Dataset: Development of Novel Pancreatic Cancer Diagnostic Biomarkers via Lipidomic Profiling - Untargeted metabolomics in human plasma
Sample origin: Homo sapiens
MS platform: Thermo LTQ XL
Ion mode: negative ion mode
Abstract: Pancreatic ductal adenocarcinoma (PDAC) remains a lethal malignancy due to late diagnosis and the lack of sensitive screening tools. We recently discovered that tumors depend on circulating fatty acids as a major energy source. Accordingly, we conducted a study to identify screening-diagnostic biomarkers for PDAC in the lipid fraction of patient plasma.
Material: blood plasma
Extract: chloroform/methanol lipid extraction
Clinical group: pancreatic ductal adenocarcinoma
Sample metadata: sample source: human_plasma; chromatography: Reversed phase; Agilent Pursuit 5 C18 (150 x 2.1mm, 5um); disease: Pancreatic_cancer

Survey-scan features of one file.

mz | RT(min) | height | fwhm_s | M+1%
238.931 | 1.24 | 4.5e5 | 8 | -
112.985 | 1.25 | 2.7e6 | 8 | -
180.972 | 1.25 | 4.5e5 | 6 | -
248.959 | 1.25 | 3.6e5 | 4 | -
128.959 | 1.25 | 2.3e5 | 4 | -
157.011 | 1.28 | 4.1e5 | 8 | -
89.024 | 1.31 | 4.5e5 | 13 | -
146.983 | 1.31 | 4.1e5 | 10 | -
145.019 | 1.31 | 2.7e5 | 5 | -
160.915 | 1.31 | 1.5e5 | 4 | -
218.873 | 1.31 | 1.2e5 | 3 | -
187.041 | 1.32 | 2.8e5 | 3 | -
208.844 | 1.33 | 1.4e5 | 9 | -
152.883 | 1.34 | 2.8e5 | 20 | -
268.800 | 1.34 | 1.9e5 | 19 | -
210.841 | 1.34 | 1.8e5 | 18 | -
150.886 | 1.37 | 3.0e5 | 20 | -
108.902 | 1.37 | 1.4e5 | 5 | -
367.157 | 1.38 | 2.3e5 | 2 | -
199.804 | 1.44 | 2.4e5 | 34 | -
160.842 | 1.47 | 9.5e5 | 34 | -
162.839 | 1.47 | 8.4e5 | 35 | -
197.807 | 1.47 | 4.9e5 | 36 | -
195.810 | 1.47 | 3.6e5 | 35 | -
369.172 | 1.47 | 2.7e5 | 7 | -
164.836 | 1.47 | 2.7e5 | 30 | -
322.176 | 1.48 | 2.0e5 | 3 | -
397.177 | 1.51 | 1.2e5 | 3 | -
296.160 | 1.54 | 1.2e5 | 2 | -
324.191 | 1.65 | 1.0e5 | 3 | -
374.243 | 1.79 | 2.7e5 | 9 | -
410.220 | 1.80 | 2.1e6 | 14 | 22
420.249 | 1.80 | 2.0e6 | 9 | 25
152.883 | 1.90 | 1.6e5 | 27 | -
150.886 | 1.90 | 1.5e5 | 20 | -
343.993 | 1.90 | 1.3e5 | 70 | -
257.818 | 2.02 | 1.3e5 | 17 | -
255.821 | 2.05 | 1.4e5 | 17 | -
219.844 | 2.06 | 1.1e5 | 18 | -
329.151 | 2.07 | 1.7e5 | 8 | -
293.174 | 2.08 | 5.2e5 | 9 | 18
191.107 | 2.11 | 2.6e5 | 8 | -
89.024 | 2.19 | 8.9e4 | 47 | -
154.898 | 2.19 | 5.4e4 | 5 | -
104.954 | 2.24 | 1.8e5 | 79 | -
164.927 | 2.24 | 1.2e5 | 46 | -
228.902 | 2.25 | 8.7e4 | 53 | -
218.873 | 2.25 | 5.1e4 | 5 | -
160.915 | 2.28 | 7.8e4 | 30 | -
411.192 | 2.28 | 5.4e4 | 8 | -
232.914 | 2.29 | 6.2e4 | 32 | -
230.899 | 2.29 | 5.8e4 | 24 | -
296.889 | 2.42 | 5.0e4 | 9 | -
267.122 | 2.52 | 7.9e4 | 5 | -
448.305 | 2.56 | 8.1e4 | 6 | -
335.221 | 2.61 | 7.1e4 | 11 | -
212.978 | 2.65 | 2.8e5 | 108 | -
168.989 | 2.65 | 1.6e5 | 138 | -
112.985 | 2.66 | 1.2e6 | 93 | -
265.147 | 2.66 | 1.8e5 | 8 | -
174.955 | 2.66 | 1.7e5 | 71 | -
154.974 | 2.66 | 7.7e4 | 51 | -
162.982 | 2.66 | 6.9e4 | 48 | -
233.154 | 2.75 | 1.0e5 | 7 | -
180.972 | 2.81 | 2.9e5 | 47 | -
238.931 | 2.81 | 1.9e5 | 46 | -
170.944 | 2.81 | 1.5e5 | 68 | -
242.942 | 2.81 | 1.1e5 | 53 | -
306.918 | 2.81 | 9.6e4 | 42 | -
240.928 | 2.81 | 5.9e4 | 15 | -
405.226 | 2.94 | 6.6e4 | 3 | -
239.066 | 2.98 | 9.0e4 | 6 | -
311.167 | 2.98 | 8.8e4 | 15 | -
391.295 | 3.15 | 4.3e6 | 7 | 26
427.271 | 3.15 | 6.9e5 | 7 | 25
459.282 | 3.18 | 3.2e5 | 7 | 25
449.253 | 3.18 | 1.8e5 | 7 | -
395.197 | 3.21 | 1.7e5 | 7 | -
405.227 | 3.22 | 1.3e5 | 7 | -
295.226 | 3.25 | 2.1e5 | 7 | -
293.178 | 3.25 | 1.8e5 | 7 | -
325.183 | 3.25 | 1.3e5 | 11 | -
104.954 | 3.25 | 9.4e4 | 21 | -
311.221 | 3.25 | 8.9e4 | 4 | -
170.944 | 3.26 | 6.8e4 | 23 | -
242.942 | 3.27 | 5.9e4 | 20 | -
250.144 | 3.28 | 6.0e5 | 6 | 15
306.918 | 3.28 | 6.5e4 | 22 | -
343.226 | 3.32 | 2.8e5 | 13 | 24
317.211 | 3.35 | 6.5e4 | 4 | -
407.143 | 3.35 | 6.2e4 | 3 | -
323.170 | 3.39 | 2.2e5 | 6 | -
313.141 | 3.39 | 1.5e5 | 6 | -
277.165 | 3.39 | 6.4e4 | 3 | -
315.139 | 3.39 | 6.0e4 | 3 | -
154.974 | 3.39 | 4.3e4 | 28 | -
316.946 | 3.41 | 1.1e5 | 36 | -
339.198 | 3.42 | 1.1e5 | 11 | -
321.209 | 3.47 | 1.0e5 | 7 | -
345.242 | 3.50 | 5.3e4 | 5 | -
248.959 | 3.51 | 2.5e5 | 73 | -
485.280 | 3.52 | 4.9e4 | 15 | -
384.934 | 3.52 | 3.8e4 | 15 | -
512.297 | 3.58 | 2.4e5 | 5 | 21
586.312 | 3.60 | 9.2e4 | 5 | -
562.312 | 3.61 | 7.8e4 | 4 | -
319.227 | 3.63 | 5.8e5 | 5 | 22
387.213 | 3.63 | 9.3e4 | 5 | -
162.982 | 3.63 | 3.1e4 | 13 | -
321.209 | 3.66 | 3.7e4 | 3 | -
317.211 | 3.69 | 1.1e5 | 5 | -
473.281 | 3.70 | 1.9e5 | 5 | 26
378.240 | 3.71 | 6.9e4 | 5 | -
538.312 | 3.72 | 3.6e5 | 6 | 24
343.226 | 3.72 | 5.8e4 | 3 | -
157.011 | 3.75 | 3.8e4 | 17 | -
341.211 | 3.76 | 5.7e4 | 3 | -
249.148 | 3.80 | 8.7e4 | 5 | -
364.259 | 3.81 | 1.2e5 | 5 | -
349.240 | 3.82 | 3.5e5 | 5 | 16
612.328 | 3.82 | 1.8e5 | 4 | 32
588.327 | 3.85 | 3.7e5 | 5 | 30
524.276 | 3.85 | 2.1e5 | 4 | 27
526.312 | 3.85 | 8.0e4 | 5 | -
599.317 | 3.85 | 6.0e4 | 4 | -
500.275 | 3.87 | 1.8e5 | 4 | 27
564.328 | 3.89 | 1.5e6 | 5 | 29
554.299 | 3.89 | 7.4e4 | 5 | -
295.226 | 3.89 | 5.2e4 | 3 | -
218.971 | 3.89 | 3.6e4 | 20 | -
632.315 | 3.90 | 5.4e4 | 5 | -
476.276 | 3.91 | 3.1e5 | 4 | 24
489.316 | 3.93 | 4.0e4 | 3 | -
346.176 | 3.95 | 3.3e4 | 2 | -
608.315 | 3.97 | 7.8e4 | 9 | -
162.982 | 3.97 | 2.9e4 | 8 | -
379.232 | 3.98 | 1.2e5 | 4 | -
157.011 | 3.98 | 4.0e4 | 8 | -
248.959 | 4.00 | 9.3e4 | 8 | -
316.946 | 4.00 | 3.7e4 | 5 | -
590.344 | 4.04 | 7.0e4 | 4 | -
271.227 | 4.06 | 5.0e4 | 4 | -
532.296 | 4.07 | 3.6e4 | 7 | -
540.328 | 4.10 | 4.2e6 | 7 | 27
530.299 | 4.10 | 1.3e5 | 8 | 24
480.307 | 4.10 | 6.1e4 | 7 | -
102.975 | 4.10 | 5.6e4 | 3 | -
128.975 | 4.10 | 4.0e4 | 3 | -
452.276 | 4.11 | 3.8e5 | 5 | 21
154.974 | 4.11 | 6.3e4 | 10 | -
162.982 | 4.12 | 2.3e4 | 5 | -
391.149 | 4.13 | 3.6e4 | 3 | -
297.242 | 4.18 | 8.6e4 | 4 | -
566.343 | 4.19 | 1.1e6 | 5 | 29
556.315 | 4.19 | 5.5e4 | 4 | -
634.330 | 4.19 | 5.5e4 | 5 | -
478.292 | 4.20 | 1.3e5 | 5 | 26
301.216 | 4.22 | 1.0e5 | 4 | -
451.323 | 4.22 | 3.0e4 | 5 | -
313.237 | 4.23 | 5.1e4 | 4 | -
269.211 | 4.23 | 2.9e4 | 3 | -
271.227 | 4.24 | 5.1e5 | 4 | 18
339.214 | 4.24 | 8.3e4 | 4 | -
277.216 | 4.27 | 9.4e4 | 4 | -
436.281 | 4.29 | 2.2e5 | 4 | 22
524.333 | 4.29 | 1.8e5 | 4 | 25
465.339 | 4.29 | 9.5e4 | 8 | -
102.957 | 4.29 | 3.4e4 | 8 | -
419.300 | 4.30 | 8.4e4 | 4 | -
495.313 | 4.30 | 5.5e4 | 4 | -
297.242 | 4.31 | 8.2e4 | 5 | -
554.344 | 4.33 | 1.4e5 | 6 | 28
157.011 | 4.33 | 4.0e4 | 12 | -
370.294 | 4.34 | 2.6e4 | 3 | -
162.982 | 4.36 | 2.5e4 | 4 | -
248.959 | 4.37 | 1.1e5 | 17 | -
462.297 | 4.37 | 8.8e4 | 4 | -
316.946 | 4.37 | 4.4e4 | 9 | -
526.349 | 4.38 | 1.2e5 | 5 | 25
479.354 | 4.40 | 1.1e5 | 7 | -
327.232 | 4.42 | 1.0e6 | 4 | 25
395.218 | 4.42 | 9.7e4 | 5 | -
509.328 | 4.42 | 6.1e4 | 4 | -
283.242 | 4.42 | 5.6e4 | 3 | -
745.606 | 4.44 | 1.2e5 | 10 | -
628.320 | 4.44 | 8.9e4 | 4 | -
480.307 | 4.44 | 5.6e4 | 2 | -
112.985 | 4.49 | 7.4e5 | 21 | -
303.232 | 4.49 | 5.2e5 | 5 | 22
669.576 | 4.49 | 1.6e5 | 8 | 39
343.993 | 4.49 | 5.8e4 | 11 | -
465.302 | 4.50 | 1.4e6 | 4 | 29
180.972 | 4.50 | 1.2e5 | 18 | -
493.370 | 4.51 | 1.2e5 | 5 | -
396.216 | 4.51 | 8.6e4 | 3 | -
279.231 | 4.52 | 7.0e5 | 3 | 19
299.258 | 4.52 | 1.9e5 | 3 | -
596.331 | 4.52 | 1.0e5 | 3 | -
445.330 | 4.52 | 1.0e5 | 3 | -
325.237 | 4.52 | 8.7e4 | 3 | -
363.208 | 4.53 | 2.7e5 | 4 | -
389.207 | 4.53 | 1.5e5 | 5 | -
568.359 | 4.54 | 8.6e5 | 7 | 28
480.307 | 4.55 | 5.9e5 | 4 | 24
329.247 | 4.56 | 9.1e4 | 3 | -
558.331 | 4.58 | 3.9e4 | 4 | -
479.372 | 4.60 | 4.7e4 | 5 | -
525.377 | 4.60 | 3.9e4 | 5 | -
636.346 | 4.60 | 3.1e4 | 4 | -
91.004 | 4.62 | 2.9e4 | 6 | -
218.971 | 4.63 | 2.1e4 | 4 | -
507.385 | 4.65 | 2.8e4 | 6 | -
162.982 | 4.65 | 2.5e4 | 7 | -
115.174 | 4.66 | 2.1e4 | 3 | -
313.237 | 4.67 | 3.4e4 | 3 | -
154.974 | 4.67 | 2.2e4 | 6 | -
329.247 | 4.68 | 3.3e4 | 3 | -
157.011 | 4.68 | 2.5e4 | 6 | -
367.245 | 4.71 | 2.7e4 | 3 | -
299.258 | 4.74 | 2.0e5 | 6 | -
626.341 | 4.74 | 9.2e4 | 4 | -
464.312 | 4.75 | 2.4e5 | 5 | -
327.289 | 4.75 | 1.3e5 | 6 | -
596.331 | 4.76 | 1.0e6 | 4 | 34
112.985 | 4.76 | 1.0e6 | 13 | -
580.337 | 4.76 | 1.4e5 | 4 | -
297.242 | 4.76 | 1.2e5 | 4 | -
382.331 | 4.76 | 8.9e4 | 3 | -
293.174 | 4.76 | 7.3e4 | 3 | -
447.330 | 4.77 | 2.2e5 | 3 | -
180.972 | 4.77 | 2.2e5 | 11 | -
248.959 | 4.77 | 2.1e5 | 12 | -
255.232 | 4.77 | 1.8e5 | 3 | -
365.207 | 4.77 | 1.3e5 | 4 | -
339.208 | 4.77 | 8.1e4 | 4 | -
343.993 | 4.77 | 7.6e4 | 30 | -
316.946 | 4.78 | 8.3e4 | 12 | -
325.273 | 4.81 | 4.1e5 | 4 | 22
281.247 | 4.84 | 5.2e5 | 5 | -
331.262 | 4.84 | 7.0e4 | 3 | -
365.223 | 4.85 | 8.0e4 | 5 | -
421.367 | 4.85 | 4.4e4 | 2 | -
139.007 | 4.85 | 4.0e4 | 7 | -
282.251 | 4.87 | 1.0e5 | 5 | -
391.223 | 4.87 | 1.0e5 | 6 | -
297.242 | 4.87 | 9.3e4 | 4 | -
393.276 | 4.88 | 6.3e4 | 7 | -
425.361 | 4.88 | 5.0e4 | 3 | -
334.250 | 4.88 | 4.8e4 | 2 | -
293.174 | 4.88 | 4.5e4 | 9 | -
403.305 | 4.88 | 4.2e4 | 7 | -
396.346 | 4.88 | 3.1e4 | 7 | -
397.367 | 4.89 | 1.2e5 | 4 | -
344.279 | 4.89 | 1.1e5 | 5 | -
380.315 | 4.89 | 6.9e4 | 4 | -
404.300 | 4.93 | 5.1e4 | 3 | -
157.011 | 4.93 | 3.6e4 | 5 | -
387.321 | 4.98 | 6.0e4 | 5 | -
377.292 | 5.00 | 2.5e4 | 3 | -
299.233 | 5.01 | 3.2e4 | 3 | -
346.175 | 5.02 | 9.6e5 | 6 | 20
564.341 | 5.02 | 5.9e5 | 5 | 35
610.347 | 5.02 | 2.6e4 | 3 | -
857.513 | 5.03 | 6.9e4 | 6 | 49
115.175 | 5.05 | 2.4e4 | 8 | -
162.982 | 5.06 | 2.8e4 | 23 | -
833.514 | 5.07 | 7.5e4 | 7 | 48
339.289 | 5.07 | 5.4e4 | 4 | -
409.309 | 5.09 | 4.4e4 | 4 | -
411.382 | 5.11 | 2.8e4 | 3 | -
118.992 | 5.12 | 1.8e4 | 9 | -
658.476 | 5.18 | 4.4e4 | 5 | 39
834.541 | 5.18 | 1.4e4 | 3 | -
818.550 | 5.20 | 5.9e4 | 6 | 45
154.974 | 5.20 | 4.7e4 | 8 | -
218.971 | 5.20 | 2.4e4 | 13 | -
172.966 | 5.20 | 1.5e4 | 6 | -
430.352 | 5.21 | 3.6e4 | 5 | -
128.974 | 5.21 | 1.7e4 | 4 | -
91.004 | 5.23 | 2.7e4 | 10 | -
250.144 | 5.23 | 1.4e4 | 7 | -
491.338 | 5.25 | 9.7e4 | 4 | 33
866.551 | 5.25 | 2.2e4 | 6 | -
283.263 | 5.33 | 2.2e5 | 5 | 20
329.268 | 5.33 | 5.8e4 | 4 | -
367.239 | 5.34 | 4.2e5 | 6 | 18
393.238 | 5.34 | 1.6e5 | 7 | 20
293.174 | 5.34 | 6.5e4 | 16 | -
353.304 | 5.37 | 1.1e6 | 5 | 22
457.236 | 5.37 | 1.1e5 | 4 | -
117.019 | 5.37 | 3.1e4 | 6 | -
321.278 | 5.38 | 1.1e5 | 8 | -
139.006 | 5.38 | 6.0e4 | 11 | -
885.544 | 5.39 | 3.7e5 | 7 | 53
343.993 | 5.41 | 7.3e4 | 22 | -
861.546 | 5.45 | 1.0e5 | 8 | 57
218.971 | 5.46 | 3.7e4 | 7 | -
677.497 | 5.47 | 6.4e4 | 5 | 39
157.011 | 5.48 | 3.2e4 | 5 | -
162.982 | 5.48 | 3.1e4 | 96 | -
327.263 | 5.53 | 5.9e4 | 4 | -
842.550 | 5.54 | 2.4e4 | 4 | -
91.004 | 5.56 | 2.4e4 | 9 | -
118.992 | 5.56 | 2.0e4 | 83 | -
887.559 | 5.61 | 2.3e4 | 9 | -
102.957 | 5.62 | 1.7e4 | 6 | -
846.581 | 5.70 | 3.2e4 | 8 | 46
686.508 | 5.71 | 1.7e4 | 4 | -
110.984 | 5.74 | 1.4e4 | 19 | -
115.178 | 5.75 | 1.3e4 | 8 | -
653.497 | 5.77 | 1.4e4 | 4 | -
138.019 | 5.77 | 1.3e4 | 19 | -
499.376 | 5.78 | 2.0e4 | 4 | -
679.511 | 5.83 | 2.9e4 | 7 | 36
870.581 | 5.87 | 1.6e4 | 13 | -
180.972 | 5.95 | 1.0e5 | 21 | -
729.611 | 5.95 | 4.8e4 | 7 | 57
384.933 | 5.95 | 1.4e4 | 7 | -
112.985 | 5.96 | 5.1e5 | 24 | 2
248.959 | 5.96 | 1.2e5 | 18 | -
316.946 | 5.96 | 5.5e4 | 12 | -
102.957 | 5.96 | 2.5e4 | 11 | -
238.931 | 5.96 | 1.4e4 | 5 | -
709.643 | 5.98 | 2.1e4 | 5 | -
719.530 | 6.02 | 1.2e5 | 7 | 38
787.518 | 6.02 | 1.5e4 | 6 | -
115.161 | 6.08 | 8.6e3 | 5 | -
653.580 | 6.09 | 4.0e4 | 6 | 46
870.581 | 6.09 | 1.2e4 | 5 | -
735.517 | 6.14 | 1.1e4 | 4 | -
745.546 | 6.16 | 1.8e5 | 8 | 44
813.534 | 6.17 | 2.1e4 | 8 | 43
128.974 | 6.17 | 9.8e3 | 5 | -
91.004 | 6.18 | 1.3e4 | 15 | -
113.989 | 6.24 | 1.2e4 | 17 | -
102.957 | 6.25 | 1.8e4 | 18 | -
248.959 | 6.27 | 1.3e5 | 18 | -
180.972 | 6.27 | 9.9e4 | 21 | -
384.933 | 6.27 | 1.6e4 | 15 | -
316.946 | 6.28 | 5.8e4 | 17 | -
238.930 | 6.28 | 1.2e4 | 13 | -
906.611 | 6.32 | 1.1e4 | 3 | -
115.159 | 6.32 | 8.7e3 | 6 | -
580.492 | 6.34 | 1.1e4 | 3 | -
733.546 | 6.38 | 5.9e4 | 7 | 44
774.524 | 6.39 | 2.3e4 | 8 | 49
744.559 | 6.46 | 1.8e4 | 5 | -
800.539 | 6.48 | 3.3e4 | 7 | 55
154.974 | 6.55 | 9.0e4 | 10 | -
824.539 | 6.55 | 7.0e4 | 8 | 51
91.003 | 6.55 | 3.0e4 | 2 | -
250.143 | 6.55 | 2.6e4 | 10 | -
110.984 | 6.55 | 2.4e4 | 12 | -
128.974 | 6.55 | 2.2e4 | 6 | -
218.971 | 6.55 | 2.0e4 | 12 | -
139.007 | 6.55 | 1.2e4 | 45 | -
172.966 | 6.55 | 1.1e4 | 8 | -
826.555 | 6.64 | 2.8e4 | 6 | 51
115.148 | 6.66 | 7.7e3 | 10 | -
815.549 | 6.67 | 1.2e4 | 7 | -
747.561 | 6.73 | 2.1e5 | 9 | 42
145.735 | 6.77 | 5.8e3 | 4 | -
850.556 | 6.83 | 5.9e4 | 9 | 51
91.004 | 6.83 | 1.1e4 | 38 | -
773.577 | 6.89 | 2.1e4 | 6 | 40
776.540 | 6.91 | 1.5e4 | 6 | -
826.555 | 6.97 | 8.0e4 | 9 | 50
582.507 | 6.97 | 1.7e4 | 7 | -
115.142 | 7.07 | 6.6e3 | 12 | -
102.976 | 7.12 | 3.4e4 | 16 | -
128.974 | 7.12 | 2.7e4 | 37 | -
802.555 | 7.17 | 1.1e5 | 14 | 45
115.146 | 7.17 | 6.4e3 | 9 | -
828.571 | 7.28 | 4.4e4 | 18 | 47
248.959 | 7.29 | 1.1e4 | 5 | -
852.571 | 7.34 | 1.8e4 | 6 | -
810.560 | 7.34 | 1.4e4 | 4 | -
218.971 | 7.36 | 1.3e4 | 9 | -
172.966 | 7.36 | 1.1e4 | 7 | -
293.174 | 7.39 | 1.2e4 | 4 | -
722.509 | 7.40 | 4.8e4 | 7 | 44
469.322 | 7.40 | 2.4e4 | 11 | -
495.322 | 7.44 | 4.4e4 | 12 | -
112.985 | 7.49 | 2.3e6 | 6 | -
748.524 | 7.49 | 5.3e4 | 8 | 45
112.985 | 7.53 | 2.8e6 | 3 | 2
140.994 | 7.53 | 6.5e4 | 11 | -
129.975 | 7.53 | 3.8e4 | 6 | -
102.957 | 7.53 | 2.0e4 | 4 | -
180.972 | 7.54 | 1.1e5 | 9 | -
248.959 | 7.54 | 8.7e4 | 5 | -
157.011 | 7.54 | 6.1e4 | 6 | -
581.523 | 7.54 | 4.7e4 | 5 | -
110.984 | 7.54 | 4.2e4 | 7 | -
343.993 | 7.54 | 2.9e4 | 13 | -
139.007 | 7.54 | 2.2e4 | 9 | -
128.975 | 7.55 | 3.2e4 | 5 | -
293.174 | 7.55 | 1.9e4 | 3 | -
786.562 | 7.57 | 1.7e4 | 4 | -
812.577 | 7.60 | 2.3e4 | 7 | 52
